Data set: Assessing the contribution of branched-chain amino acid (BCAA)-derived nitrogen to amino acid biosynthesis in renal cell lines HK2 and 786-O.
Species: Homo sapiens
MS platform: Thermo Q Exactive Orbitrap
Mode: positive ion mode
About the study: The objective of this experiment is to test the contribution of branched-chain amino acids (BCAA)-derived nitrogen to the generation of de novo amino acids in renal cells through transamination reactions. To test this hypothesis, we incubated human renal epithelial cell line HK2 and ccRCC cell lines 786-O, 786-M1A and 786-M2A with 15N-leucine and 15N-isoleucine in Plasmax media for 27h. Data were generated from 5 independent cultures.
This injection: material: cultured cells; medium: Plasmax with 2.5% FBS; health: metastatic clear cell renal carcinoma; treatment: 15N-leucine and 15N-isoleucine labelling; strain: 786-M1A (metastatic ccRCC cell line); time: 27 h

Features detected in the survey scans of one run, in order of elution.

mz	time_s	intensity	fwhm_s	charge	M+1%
164.128	838	1.3e5	8	-	-
618.569	839	4.6e5	9	-	-
714.555	839	3.0e5	9	-	-
714.722	839	2.6e5	16	-	-
502.999	839	1.7e5	33	-	-
90.055	839	1.7e5	13	-	-
662.972	839	1.7e5	19	-	-
659.899	839	1.7e5	15	-	-
78.033	839	1.6e5	13	-	-
155.106	839	1.4e5	204	-	-
122.047	839	1.3e5	10	-	-
137.025	841	7.2e5	8	-	-
715.719	841	6.5e5	14	-	-
661.127	841	4.0e5	9	-	-
621.940	841	2.9e5	11	-	-
191.163	841	2.7e5	413	-	-
714.470	841	2.5e5	38	3	135
711.499	841	2.3e5	8	-	-
706.507	841	1.2e5	16	-	-
348.069	841	1.2e5	16	-	-
603.021	841	8.6e4	10	-	-
716.219	842	9.9e5	21	-	-
137.059	842	7.2e5	10	-	-
716.386	842	6.4e5	18	-	-
706.936	842	4.3e5	6	-	-
598.066	842	4.2e5	13	1	38
660.972	842	4.1e5	16	-	-
156.138	842	3.9e5	399	-	-
711.358	842	3.6e5	5	-	-
716.553	842	2.9e5	14	-	-
405.008	842	2.4e5	9	-	-
212.104	842	2.1e5	19	-	-
115.094	842	2.0e5	210	-	-
717.716	842	2.0e5	8	-	-
714.975	842	1.9e5	10	-	-
438.377	842	1.8e5	33	-	-
151.032	842	1.7e5	368	-	-
240.170	842	1.6e5	11	-	-
665.536	842	1.5e5	10	-	-
158.173	842	1.5e5	138	-	-
399.143	842	1.4e5	24	-	-
302.146	842	1.3e5	38	-	-
715.969	843	7.9e5	20	-	-
661.050	843	2.8e5	15	-	-
661.358	843	1.9e5	9	-	-
422.034	843	1.7e5	9	-	-
147.076	843	1.4e5	13	-	-
92.048	843	1.4e5	19	-	-
198.185	843	1.3e5	143	-	-
142.086	843	1.2e5	201	-	-
619.068	844	3.4e5	9	-	-
618.071	844	2.6e5	14	-	-
716.635	844	2.4e5	11	-	-
712.858	844	1.8e5	9	-	-
394.351	844	1.5e5	85	-	-
199.179	844	1.1e5	374	-	-
98.984	846	9.3e5	9	-	-
212.084	846	2.0e5	197	-	-
277.094	846	1.6e5	29	-	-
661.204	846	1.3e5	9	-	-
706.366	846	1.2e5	23	-	-
166.097	846	1.1e5	107	-	-
114.055	846	1.1e5	137	-	-
707.363	846	1.1e5	10	-	-
160.096	846	1.0e5	196	-	-
212.063	847	1.0e5	22	-	-
350.325	847	9.6e4	154	-	-
109.064	847	8.7e4	16	-	-
150.037	847	8.3e4	59	-	-
428.035	847	8.3e4	14	-	-
619.193	848	3.1e5	8	-	-
100.039	848	1.4e5	40	-	-
193.133	848	1.4e5	196	-	-
116.107	848	1.2e5	84	-	-
167.106	848	1.2e5	202	-	-
432.067	848	1.1e5	27	-	-
715.551	849	2.0e5	18	-	-
166.064	849	1.3e5	199	-	-
660.587	849	1.1e5	18	-	-
134.117	849	8.9e4	89	-	-
243.157	851	2.1e5	15	-	-
705.936	851	1.3e5	8	-	-
413.264	851	1.1e5	18	-	-
189.123	851	8.2e4	197	-	-
711.932	852	1.3e5	10	-	-
388.253	852	1.0e5	200	-	-
380.336	852	8.7e4	185	-	-
712.930	853	1.3e5	13	-	-
203.006	853	8.9e4	40	-	-
270.147	853	8.1e4	44	-	-
707.219	855	2.1e5	9	-	-
179.106	855	8.6e4	10	-	-
139.049	856	1.3e5	6	-	-
157.097	856	9.7e4	55	-	-
341.879	856	9.6e4	55	-	-
111.066	857	1.1e6	190	-	-
115.086	857	9.0e5	17	-	-
117.067	857	2.0e5	10	-	-
319.897	857	9.6e4	80	-	-
212.127	857	9.6e4	14	-	-
715.469	858	1.2e5	13	-	-
166.143	858	9.6e4	189	-	-
344.183	860	8.1e4	10	-	-
134.094	861	5.1e5	19	-	-
134.100	861	3.6e5	17	-	-
255.096	861	3.5e5	19	-	-
125.090	861	9.0e4	72	-	-
188.957	861	8.0e4	117	-	-
137.059	862	8.1e5	5	-	-
354.284	862	9.9e4	194	-	-
183.974	862	8.4e4	47	-	-
138.055	862	8.0e4	10	-	-
164.929	864	3.1e5	182	-	-
198.112	864	1.0e5	200	-	-
210.169	864	9.8e4	200	-	-
512.414	864	9.0e4	21	-	-
619.317	864	9.0e4	9	-	-
97.039	864	8.2e4	205	-	-
660.972	865	8.5e4	10	-	-
189.134	866	1.8e5	14	-	-
424.362	866	1.0e5	190	-	-
165.113	866	1.0e5	65	-	-
327.027	866	8.8e4	49	-	-
483.990	867	3.1e5	50	-	-
158.117	867	8.2e4	87	-	-
132.076	869	5.5e5	6	-	-
162.112	869	3.3e5	9	-	-
706.222	869	1.2e5	17	-	-
204.922	869	8.9e4	172	-	-
183.101	871	1.0e5	188	-	-
181.122	871	8.1e4	179	-	-
175.143	873	3.0e5	14	-	-
139.050	873	1.7e5	20	-	-
617.819	874	1.2e5	16	-	-
621.816	876	9.8e4	10	-	-
162.076	876	8.3e4	181	-	-
112.050	878	6.0e5	9	-	-
122.081	879	2.2e5	201	-	-
236.148	879	1.2e5	63	-	-
344.057	880	5.3e5	11	-	-
212.104	880	1.9e5	89	-	-
220.169	880	1.3e5	187	-	-
158.096	880	1.2e5	191	-	-
555.144	880	1.2e5	6	-	-
284.196	880	1.2e5	55	-	-
619.318	880	9.6e4	9	-	-
345.054	880	8.4e4	8	-	-
216.066	882	6.2e5	209	-	-
323.071	882	4.2e5	11	-	-
304.065	882	2.5e5	9	-	-
239.931	883	1.7e5	154	-	-
621.939	884	1.2e5	19	-	-
110.071	884	9.4e4	195	-	-
660.895	886	8.7e4	14	-	-
170.139	886	8.3e4	136	-	-
275.207	887	1.7e5	22	-	-
139.050	887	1.4e5	5	-	-
706.080	887	8.5e4	8	-	-
216.631	888	2.5e5	15	-	-
621.191	888	8.8e4	17	-	-
716.471	890	8.9e4	18	-	-
237.169	891	9.8e4	191	-	-
344.226	892	1.1e5	204	-	-
209.068	892	8.1e4	36	-	-
88.112	895	3.5e5	380	-	-
280.163	895	1.4e5	199	-	-
158.165	896	1.7e5	137	-	-
193.094	896	1.7e5	48	-	-
622.439	896	1.3e5	13	-	-
611.182	896	9.5e4	200	-	-
129.077	896	8.6e4	111	-	-
188.175	897	3.6e5	53	-	-
190.049	897	1.7e5	196	-	-
338.265	899	1.1e5	191	-	-
154.058	899	8.3e4	14	-	-
178.107	899	8.2e4	29	-	-
428.035	901	1.4e5	14	-	-
205.085	901	9.7e4	192	-	-
261.191	901	8.7e4	18	-	-
621.691	902	1.1e5	14	-	-
154.086	902	9.4e4	195	-	-
487.211	904	9.1e4	14	-	-
150.026	904	8.6e4	191	-	-
168.945	905	8.2e4	36	-	-
180.044	908	9.7e5	201	-	-
164.066	908	7.7e5	246	-	-
156.101	908	1.1e5	199	-	-
260.185	908	8.7e4	152	-	-
180.159	909	2.7e5	209	-	-
212.063	909	1.2e5	55	-	-
622.188	909	8.7e4	5	-	-
716.137	910	1.8e5	8	-	-
215.093	910	1.2e5	36	-	-
706.080	910	1.0e5	6	-	-
170.117	911	1.8e5	202	-	-
275.103	911	1.4e5	65	-	-
84.080	913	4.6e5	12	-	-
128.070	913	4.3e5	22	-	-
169.094	913	3.6e5	19	-	-
340.188	913	1.2e5	10	-	-
